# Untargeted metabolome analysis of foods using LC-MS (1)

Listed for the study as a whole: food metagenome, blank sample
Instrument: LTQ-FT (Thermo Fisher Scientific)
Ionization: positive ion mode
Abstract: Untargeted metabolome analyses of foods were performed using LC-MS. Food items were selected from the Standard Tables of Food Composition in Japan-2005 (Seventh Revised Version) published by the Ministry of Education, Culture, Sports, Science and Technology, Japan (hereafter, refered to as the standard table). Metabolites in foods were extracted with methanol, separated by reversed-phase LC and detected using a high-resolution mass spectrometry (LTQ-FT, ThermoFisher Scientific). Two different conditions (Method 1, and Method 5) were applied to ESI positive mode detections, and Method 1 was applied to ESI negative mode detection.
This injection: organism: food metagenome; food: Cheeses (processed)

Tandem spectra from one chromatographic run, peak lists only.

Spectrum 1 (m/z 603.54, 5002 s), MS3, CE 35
|peak|m/z|Int.|
|---:|---:|---:|
|1|265.3382|100|
|2|339.3096|60|
|3|247.3473|20|
|4|529.5600|20|
|5|321.2137|17|
|6|511.6227|9|
|7|191.2272|9|
|8|342.3581|6|
|9|337.2989|6|
|10|176.9678|5|

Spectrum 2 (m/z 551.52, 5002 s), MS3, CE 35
|peak|m/z|Int.|
|---:|---:|---:|
|1|313.1899|100|
|2|221.2721|63|
|3|238.9859|60|
|4|210.8296|31|
|5|540.2717|18|

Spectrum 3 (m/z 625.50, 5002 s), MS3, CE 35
|peak|m/z|Int.|
|---:|---:|---:|
|1|341.4879|100|
|2|197.6840|8|
|3|273.1835|6|
|4|339.0136|4|
|5|265.0043|2|

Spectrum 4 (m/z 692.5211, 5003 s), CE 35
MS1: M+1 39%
|peak|m/z|Int.|
|---:|---:|---:|
|1|551.5215|100|
|2|673.4210|4|

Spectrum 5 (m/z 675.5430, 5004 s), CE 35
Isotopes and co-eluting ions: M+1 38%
|peak|m/z|Int.|
|---:|---:|---:|
|1|657.5252|100|
|2|337.3113|53|
|3|427.8328|49|
|4|665.8066|45|
|5|349.3682|43|
|6|590.2167|39|
|7|656.5538|34|
|8|455.3131|33|
|9|279.3289|20|
|10|385.1902|19|

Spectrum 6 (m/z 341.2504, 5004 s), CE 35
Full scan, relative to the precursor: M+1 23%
|peak|m/z|Int.|
|---:|---:|---:|
|1|323.2523|100|
|2|247.2147|3|
|3|174.9840|2|

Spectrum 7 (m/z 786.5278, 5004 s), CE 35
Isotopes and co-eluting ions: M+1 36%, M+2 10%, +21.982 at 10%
|peak|m/z|Int.|
|---:|---:|---:|
|1|601.5657|100|
|2|768.4623|3|
|3|655.5574|3|
|4|642.8834|3|
|5|599.9296|3|
|6|541.1023|3|
|7|341.3882|3|
|8|515.0523|2|

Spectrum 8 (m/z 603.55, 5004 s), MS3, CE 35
|peak|m/z|Int.|
|---:|---:|---:|
|1|265.3694|100|
|2|339.5753|29|
|3|303.3476|20|
|4|529.6010|17|

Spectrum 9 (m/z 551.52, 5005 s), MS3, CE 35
|peak|m/z|Int.|
|---:|---:|---:|
|1|211.1440|100|
|2|239.3416|20|

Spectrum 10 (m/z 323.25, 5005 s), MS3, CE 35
|peak|m/z|Int.|
|---:|---:|---:|
|1|305.2750|100|
|2|247.3208|45|
|3|245.2098|21|
|4|182.9823|21|
|5|163.1762|14|
|6|267.3155|13|
|7|149.0400|13|
|8|197.1440|12|
|9|281.1743|11|
|10|295.4166|10|

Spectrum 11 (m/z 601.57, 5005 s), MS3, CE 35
|peak|m/z|Int.|
|---:|---:|---:|
|1|319.6518|100|
|2|527.4777|87|
|3|263.2216|86|
|4|321.5170|72|
|5|491.8093|70|
|6|341.4534|54|
|7|165.2285|53|
|8|265.0019|41|
|9|200.4192|39|
|10|335.6199|38|

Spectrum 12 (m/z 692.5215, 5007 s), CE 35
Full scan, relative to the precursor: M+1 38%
|peak|m/z|Int.|
|---:|---:|---:|
|1|551.6135|100|
|2|550.9832|13|

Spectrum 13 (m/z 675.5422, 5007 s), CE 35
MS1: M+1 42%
|peak|m/z|Int.|
|---:|---:|---:|
|1|657.5325|100|
|2|591.3273|30|
|3|652.6392|29|
|4|421.1553|17|
|5|573.5986|14|
|6|658.7947|12|
|7|501.1866|12|
|8|251.2627|12|
|9|490.1311|9|
|10|588.7925|9|

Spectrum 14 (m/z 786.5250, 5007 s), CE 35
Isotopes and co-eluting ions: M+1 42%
|peak|m/z|Int.|
|---:|---:|---:|
|1|601.6717|100|
|2|600.6864|6|
|3|404.1619|3|
|4|504.5424|3|
|5|768.5407|2|
|6|748.2861|2|
|7|740.1999|2|

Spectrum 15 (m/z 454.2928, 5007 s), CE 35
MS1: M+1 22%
|peak|m/z|Int.|
|---:|---:|---:|
|1|313.2700|100|
|2|436.1815|9|

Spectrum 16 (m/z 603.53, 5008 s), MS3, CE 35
|peak|m/z|Int.|
|---:|---:|---:|
|1|265.3598|100|
|2|529.5667|55|
|3|339.4388|39|
|4|246.8046|28|
|5|264.4434|20|
|6|247.4359|16|
|7|321.2453|13|
|8|511.7744|11|
|9|547.4263|10|
|10|493.8459|10|

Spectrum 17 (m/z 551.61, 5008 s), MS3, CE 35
|peak|m/z|Int.|
|---:|---:|---:|
|1|239.2713|100|
|2|266.7639|55|
|3|210.9505|46|
|4|267.4219|36|
|5|221.3709|35|
|6|193.0836|17|
|7|314.1500|14|
|8|285.2054|13|
|9|209.6652|7|
|10|179.3654|6|

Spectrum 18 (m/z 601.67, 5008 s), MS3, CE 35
|peak|m/z|Int.|
|---:|---:|---:|
|1|545.9671|100|
|2|319.5739|33|
|3|358.3934|13|
|4|170.8898|13|

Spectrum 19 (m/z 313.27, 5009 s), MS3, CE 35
|peak|m/z|Int.|
|---:|---:|---:|
|1|257.2115|100|
|2|137.0629|51|
|3|239.1212|40|
|4|108.8943|36|
|5|94.9350|35|
|6|123.2590|23|
|7|165.2594|23|
|8|103.0488|21|
|9|177.2428|17|
|10|110.9183|16|

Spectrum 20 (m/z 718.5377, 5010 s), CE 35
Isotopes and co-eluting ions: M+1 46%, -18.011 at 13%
|peak|m/z|Int.|
|---:|---:|---:|
|1|577.5674|100|
|2|578.5427|89|
|3|592.3480|2|

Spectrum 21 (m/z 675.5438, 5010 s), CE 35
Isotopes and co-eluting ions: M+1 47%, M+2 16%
|peak|m/z|Int.|
|---:|---:|---:|
|1|657.4246|100|
|2|425.1805|21|
|3|573.2911|15|
|4|594.3530|15|
|5|328.1779|14|
|6|544.6951|14|
|7|658.1843|11|
|8|529.6431|10|
|9|559.4688|9|
|10|655.2408|8|

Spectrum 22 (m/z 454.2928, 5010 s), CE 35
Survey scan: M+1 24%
|peak|m/z|Int.|
|---:|---:|---:|
|1|313.3086|100|
|2|436.1890|9|
|3|445.4398|2|

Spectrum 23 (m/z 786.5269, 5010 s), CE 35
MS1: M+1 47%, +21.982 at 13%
|peak|m/z|Int.|
|---:|---:|---:|
|1|601.5923|100|
|2|507.7589|7|
|3|768.7872|3|

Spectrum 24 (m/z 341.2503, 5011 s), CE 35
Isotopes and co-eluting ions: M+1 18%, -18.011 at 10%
|peak|m/z|Int.|
|---:|---:|---:|
|1|323.3182|100|
|2|305.3773|4|
|3|242.2745|2|

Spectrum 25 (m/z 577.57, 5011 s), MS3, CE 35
|peak|m/z|Int.|
|---:|---:|---:|
|1|265.2525|100|
|2|247.3485|50|
|3|181.1469|36|
|4|237.1893|19|
|5|221.0322|18|
|6|560.7168|18|
|7|239.3250|17|
|8|503.7402|16|
|9|249.5370|15|
|10|295.3486|12|

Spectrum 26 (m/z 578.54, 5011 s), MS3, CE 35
|peak|m/z|Int.|
|---:|---:|---:|
|1|265.2501|100|
|2|239.1789|43|
|3|503.6096|33|
|4|237.2323|26|
|5|313.4708|18|
|6|321.2944|16|
|7|164.9640|16|
|8|179.2753|13|
|9|383.5732|11|
|10|247.1280|10|

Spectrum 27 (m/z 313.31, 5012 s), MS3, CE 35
|peak|m/z|Int.|
|---:|---:|---:|
|1|257.1274|100|
|2|239.1340|33|
|3|108.9368|26|
|4|94.9494|25|
|5|122.9526|24|
|6|124.9509|9|
|7|138.9277|8|
|8|96.9520|7|
|9|136.8326|7|
|10|173.2416|6|

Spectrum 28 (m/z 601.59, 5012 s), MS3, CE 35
|peak|m/z|Int.|
|---:|---:|---:|
|1|263.2612|100|
|2|319.3680|65|
|3|527.7022|64|
|4|317.4929|27|
|5|247.6078|25|
|6|287.4829|24|
|7|265.4289|22|
|8|213.2224|21|
|9|223.2229|19|
|10|385.6937|18|

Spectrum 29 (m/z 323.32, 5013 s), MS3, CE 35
|peak|m/z|Int.|
|---:|---:|---:|
|1|305.2684|100|
|2|183.0952|68|
|3|295.3668|24|
|4|245.1751|22|
|5|287.2216|20|
|6|263.4883|19|
|7|247.3548|17|
|8|170.7016|16|
|9|164.7090|12|
|10|227.1714|12|

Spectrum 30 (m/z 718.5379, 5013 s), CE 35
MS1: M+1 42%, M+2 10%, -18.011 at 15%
|peak|m/z|Int.|
|---:|---:|---:|
|1|577.5508|100|
|2|578.6005|20|
